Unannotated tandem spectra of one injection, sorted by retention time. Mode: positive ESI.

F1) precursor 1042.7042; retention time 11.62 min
MZ	Relative %
219.0653	29.0
321.1115	32.3
349.1066	41.4
351.1232	31.3
367.1183	40.3
395.1126	72.0
413.1242	57.1
441.1194	84.7
459.1287	100.0
487.1282	31.9
497.1820	31.6
505.1343	62.8
515.1898	29.5
571.2572	27.9

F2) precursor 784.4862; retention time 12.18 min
MZ	Relative %
82.9044	5.1
117.0919	6.2
124.9382	15.1
198.7994	6.0
461.2043	100.0
529.9899	6.0
650.7704	8.1
784.4902	52.8

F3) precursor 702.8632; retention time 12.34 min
MZ	Relative %
90.9773	56.1
158.9643	73.1
226.9518	100.0
294.9378	4.0
362.9274	13.3

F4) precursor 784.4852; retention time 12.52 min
MZ	Relative %
91.9261	6.3
97.1023	8.0
117.0925	5.7
124.9380	11.2
251.1442	6.8
325.9329	7.9
344.0213	5.7
364.4413	6.7
461.2045	100.0
773.1348	7.3
784.4841	65.5

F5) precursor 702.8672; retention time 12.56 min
MZ	Relative %
81.0708	2.7
89.0603	2.5
90.9774	57.6
95.0862	2.2
158.9644	81.2
226.9518	100.0
294.9383	4.2
362.9278	15.0

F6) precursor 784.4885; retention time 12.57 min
MZ	Relative %
81.0706	6.1
124.9379	17.4
150.9612	5.7
154.0233	5.7
193.8863	6.3
247.0205	6.2
394.9599	6.2
461.2053	100.0
519.4805	6.4
566.7402	7.2
784.4866	64.4

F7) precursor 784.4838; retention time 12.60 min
MZ	Relative %
91.9254	8.3
117.0433	5.8
117.0908	6.4
124.9380	14.3
261.0825	6.1
314.8087	5.8
400.6789	5.3
461.2044	100.0
587.9058	6.5
630.4077	6.1
761.4974	6.3
784.4869	61.1

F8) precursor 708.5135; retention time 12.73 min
MZ	Relative %
327.0786	23.5
383.1414	33.7
439.2040	47.2
440.2062	2.6
495.2666	100.0
496.2691	5.5
497.2734	5.5
551.3294	61.2
552.3331	3.6
553.3330	4.3
607.3919	61.0
609.3945	4.8
663.4542	30.4
665.4577	2.8

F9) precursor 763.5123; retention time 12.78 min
MZ	Relative %
81.0705	2.5
83.0863	2.0
95.0862	2.1
100.1125	3.2
101.0716	100.0
120.9665	6.3
195.0029	2.9
337.2738	2.6
338.2778	3.0
440.2245	2.0
457.2325	12.0
458.2375	12.2

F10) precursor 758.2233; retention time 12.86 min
MZ	Relative %
91.0580	17.6
149.0451	30.1
167.0557	29.1
221.0847	12.4
225.0433	20.3
227.0226	6.6
239.0952	23.9
281.0515	18.7
283.0312	8.7
285.0100	11.7
299.0620	100.0
344.9768	12.0
355.0703	8.0
359.0290	23.9

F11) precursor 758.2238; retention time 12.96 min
MZ	Relative %
91.0581	15.3
149.0452	28.0
167.0558	28.2
221.0848	12.5
225.0434	18.8
227.0226	5.5
239.0952	22.8
281.0516	19.7
283.0309	8.6
285.0102	10.3
299.0620	100.0
344.9774	12.2
355.0705	8.1
359.0289	24.6

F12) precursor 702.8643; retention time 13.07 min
MZ	Relative %
90.9773	56.8
117.0912	2.0
158.9644	79.4
226.9519	100.0
294.9389	4.1
311.2108	2.0
362.9261	11.9

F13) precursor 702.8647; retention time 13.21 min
MZ	Relative %
90.9773	59.0
158.9644	86.5
226.9518	100.0
294.9383	4.7
362.9265	12.6
430.9134	3.0

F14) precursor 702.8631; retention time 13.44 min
MZ	Relative %
89.0602	2.3
90.9773	60.5
158.9644	79.9
226.9518	100.0
294.9389	3.7
362.9269	13.2
430.9112	2.3

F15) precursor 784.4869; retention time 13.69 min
MZ	Relative %
124.9379	14.9
142.9488	3.4
306.2812	2.2
430.2119	3.9
461.2047	100.0
784.4868	46.9

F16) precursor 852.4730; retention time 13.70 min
MZ	Relative %
81.0704	2.9
95.0864	2.7
124.9379	9.4
142.9483	4.6
369.8342	2.9
461.1396	5.5
461.2048	100.0
575.5038	21.1
784.3514	4.6
784.4873	79.4

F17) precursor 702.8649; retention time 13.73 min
MZ	Relative %
90.9773	52.3
158.9644	71.2
226.9518	100.0
294.9387	5.3
362.9268	16.2
430.9140	2.7

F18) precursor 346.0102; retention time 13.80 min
MZ	Relative %
84.9603	3.5
90.9773	100.0
112.1000	45.4
114.9353	3.3
172.0291	5.6
217.0275	3.3
236.9070	15.2
240.8701	5.2
253.8811	5.1
258.0304	3.7
258.8821	7.1
276.8956	3.6
302.0195	17.8
346.0099	4.8

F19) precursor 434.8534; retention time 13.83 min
MZ	Relative %
90.9773	100.0
220.9348	91.7
288.9223	35.4

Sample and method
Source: Mus musculus
Acquired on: Q Exactive
Study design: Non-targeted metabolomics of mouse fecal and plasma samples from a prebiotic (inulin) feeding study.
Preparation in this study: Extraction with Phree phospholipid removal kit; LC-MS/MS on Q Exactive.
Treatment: inulin prebiotic
Extract: Phree phospholipid removal kit
Material: plasma
Study: Plasma and Fecal Samples
